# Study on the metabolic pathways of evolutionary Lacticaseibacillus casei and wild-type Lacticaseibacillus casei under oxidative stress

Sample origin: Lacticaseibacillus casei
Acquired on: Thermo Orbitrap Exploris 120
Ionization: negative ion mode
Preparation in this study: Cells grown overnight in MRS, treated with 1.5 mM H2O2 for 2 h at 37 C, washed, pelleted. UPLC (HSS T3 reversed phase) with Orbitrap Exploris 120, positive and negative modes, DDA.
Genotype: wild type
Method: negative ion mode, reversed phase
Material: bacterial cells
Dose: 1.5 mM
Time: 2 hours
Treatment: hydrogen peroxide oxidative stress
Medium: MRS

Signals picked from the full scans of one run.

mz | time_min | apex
162.839 | 1.95 | 2.5e6
117.019 | 1.95 | 9.8e5
195.811 | 1.96 | 8.0e5
199.805 | 1.96 | 5.5e5
312.076 | 1.96 | 4.6e5
566.258 | 1.97 | 8.9e5
440.179 | 1.97 | 5.9e5
276.099 | 1.97 | 2.0e6
71.014 | 1.98 | 7.9e5
357.214 | 1.98 | 6.9e5
332.183 | 1.98 | 6.0e5
249.088 | 1.98 | 5.1e5
286.177 | 2.00 | 1.6e6
117.019 | 2.00 | 9.8e5
358.092 | 2.00 | 4.2e5
244.130 | 2.01 | 2.7e6
277.120 | 2.01 | 2.3e6
96.960 | 2.02 | 3.0e6
332.146 | 2.02 | 1.7e6
322.154 | 2.02 | 6.0e5
426.049 | 2.02 | 4.3e5
937.452 | 2.03 | 5.6e5
373.173 | 2.03 | 1.0e6
129.019 | 2.03 | 9.8e5
315.167 | 2.03 | 5.8e5
278.104 | 2.03 | 4.6e5
389.120 | 2.04 | 8.8e5
345.178 | 2.04 | 8.4e5
372.189 | 2.04 | 8.1e5
545.123 | 2.04 | 7.9e5
653.256 | 2.04 | 7.1e5
308.125 | 2.04 | 5.3e5
428.215 | 2.04 | 5.2e5
96.960 | 2.04 | 2.8e6
188.057 | 2.04 | 1.6e6
324.133 | 2.04 | 9.1e5
338.136 | 2.04 | 6.8e5
627.275 | 2.04 | 6.2e5
317.155 | 2.04 | 4.3e5
318.010 | 2.05 | 1.1e6
287.089 | 2.05 | 9.9e5
241.083 | 2.05 | 6.3e5
488.200 | 2.05 | 4.2e5
217.119 | 2.05 | 3.1e6
72.993 | 2.05 | 8.7e5
180.067 | 2.05 | 8.0e5
214.072 | 2.05 | 6.5e5
344.135 | 2.06 | 1.8e6
419.047 | 2.06 | 1.5e6
117.019 | 2.06 | 1.4e6
554.258 | 2.06 | 1.3e6
593.147 | 2.06 | 1.2e6
213.125 | 2.06 | 1.2e6
712.221 | 2.06 | 1.1e6
416.021 | 2.06 | 8.2e5
437.083 | 2.06 | 8.0e5
548.149 | 2.06 | 7.5e5
403.184 | 2.06 | 7.4e5
131.035 | 2.06 | 7.1e5
336.157 | 2.06 | 6.9e5
100.004 | 2.06 | 5.8e5
237.096 | 2.06 | 5.6e5
427.080 | 2.06 | 4.5e5
509.237 | 2.06 | 2.0e6
302.136 | 2.06 | 1.7e6
277.060 | 2.06 | 1.3e6
352.164 | 2.06 | 8.0e5
474.073 | 2.06 | 7.7e5
301.152 | 2.06 | 7.6e5
111.009 | 2.06 | 7.5e5
406.183 | 2.06 | 6.7e5
341.146 | 2.06 | 6.6e5
232.059 | 2.06 | 5.6e5
342.167 | 2.06 | 5.4e5
421.044 | 2.06 | 5.1e5
346.162 | 2.07 | 2.5e6
119.035 | 2.07 | 8.8e5
192.023 | 2.07 | 7.6e5
428.068 | 2.07 | 5.4e5
274.141 | 2.07 | 3.1e6
299.973 | 2.07 | 2.1e6
616.259 | 2.07 | 9.5e5
271.150 | 2.07 | 5.9e5
217.030 | 2.08 | 1.7e6
188.093 | 2.08 | 6.6e5
129.019 | 2.08 | 1.2e6
302.172 | 2.09 | 2.9e6
471.221 | 2.09 | 1.6e6
510.240 | 2.09 | 4.8e5
298.106 | 2.09 | 4.7e5
289.945 | 2.09 | 1.4e6
291.942 | 2.09 | 9.0e5
497.200 | 2.09 | 5.4e5
129.056 | 2.10 | 1.4e6
316.152 | 2.10 | 2.9e6
96.960 | 2.10 | 2.8e6
694.279 | 2.11 | 1.3e6
359.157 | 2.12 | 1.0e6
187.109 | 2.12 | 5.2e5
374.157 | 2.12 | 5.0e5
96.960 | 2.14 | 2.8e6
626.243 | 2.15 | 9.6e5
119.035 | 2.15 | 8.7e5
235.073 | 2.17 | 1.2e6
270.110 | 2.18 | 4.3e5
112.986 | 2.19 | 6.8e5
219.078 | 2.20 | 2.9e6
117.019 | 2.20 | 9.4e5
288.157 | 2.20 | 2.0e6
258.146 | 2.21 | 8.5e5
301.152 | 2.22 | 8.2e5
96.960 | 2.22 | 2.5e6
212.057 | 2.22 | 2.2e6
248.033 | 2.22 | 7.9e5
387.189 | 2.24 | 7.6e5
117.019 | 2.25 | 9.4e5
244.130 | 2.26 | 2.3e6
201.125 | 2.26 | 5.4e5
72.993 | 2.28 | 8.0e5
112.986 | 2.28 | 6.7e5
207.931 | 2.28 | 4.6e5
332.146 | 2.29 | 2.5e6
296.125 | 2.29 | 6.4e5
213.088 | 2.29 | 1.1e6
117.019 | 2.29 | 9.1e5
467.190 | 2.30 | 1.1e6
284.162 | 2.30 | 5.4e5
346.162 | 2.31 | 1.9e6
119.035 | 2.31 | 7.2e5
160.842 | 2.32 | 3.1e6
129.019 | 2.32 | 8.6e5
359.194 | 2.32 | 4.3e5
146.939 | 2.33 | 1.6e6
122.025 | 2.33 | 4.4e5
277.083 | 2.34 | 2.7e6
388.172 | 2.34 | 1.0e6
119.035 | 2.34 | 7.2e5
112.986 | 2.34 | 6.6e5
467.225 | 2.34 | 6.3e5
99.009 | 2.34 | 5.4e5
190.929 | 2.34 | 2.2e6
198.936 | 2.34 | 1.3e6
288.157 | 2.34 | 1.0e6
102.949 | 2.34 | 4.5e5
683.264 | 2.34 | 4.4e5
71.014 | 2.36 | 5.9e5
371.194 | 2.36 | 5.8e5
222.077 | 2.37 | 1.5e6
164.836 | 2.37 | 9.2e5
117.019 | 2.37 | 8.8e5
187.861 | 2.38 | 4.9e5
162.839 | 2.39 | 3.0e6
129.019 | 2.39 | 7.9e5
302.136 | 2.39 | 7.3e5
122.025 | 2.39 | 4.4e5
180.900 | 2.39 | 4.3e5
326.136 | 2.40 | 8.8e5
430.194 | 2.41 | 9.8e5
360.178 | 2.41 | 5.8e5
351.144 | 2.41 | 4.7e5
330.167 | 2.41 | 1.4e6
428.215 | 2.41 | 1.2e6
286.177 | 2.41 | 7.6e5
274.141 | 2.41 | 5.2e5
96.970 | 2.42 | 1.6e6
96.960 | 2.42 | 2.3e6
217.119 | 2.42 | 1.5e6
131.035 | 2.42 | 1.4e6
117.019 | 2.42 | 8.6e5
354.131 | 2.43 | 7.7e5
112.986 | 2.43 | 7.1e5
525.232 | 2.43 | 6.2e5
231.135 | 2.43 | 6.0e5
287.034 | 2.44 | 4.2e5
332.183 | 2.45 | 1.4e6
156.067 | 2.45 | 1.2e6
121.030 | 2.45 | 4.8e5
293.114 | 2.46 | 2.4e6
201.088 | 2.46 | 4.2e5
349.162 | 2.47 | 6.9e5
443.226 | 2.47 | 1.2e6
314.136 | 2.48 | 1.2e6
272.162 | 2.48 | 8.7e5
294.121 | 2.48 | 5.7e5
117.019 | 2.50 | 8.8e5
318.167 | 2.50 | 1.9e6
429.210 | 2.50 | 8.8e5
736.290 | 2.50 | 4.8e5
122.025 | 2.50 | 4.7e5
403.184 | 2.50 | 4.6e5
309.109 | 2.51 | 1.7e6
96.970 | 2.51 | 1.5e6
244.130 | 2.52 | 9.0e5
301.152 | 2.52 | 8.9e5
390.082 | 2.53 | 3.4e6
343.171 | 2.53 | 9.4e5
117.019 | 2.53 | 9.3e5
316.152 | 2.54 | 2.1e6
359.157 | 2.54 | 5.0e5
291.099 | 2.55 | 1.8e6
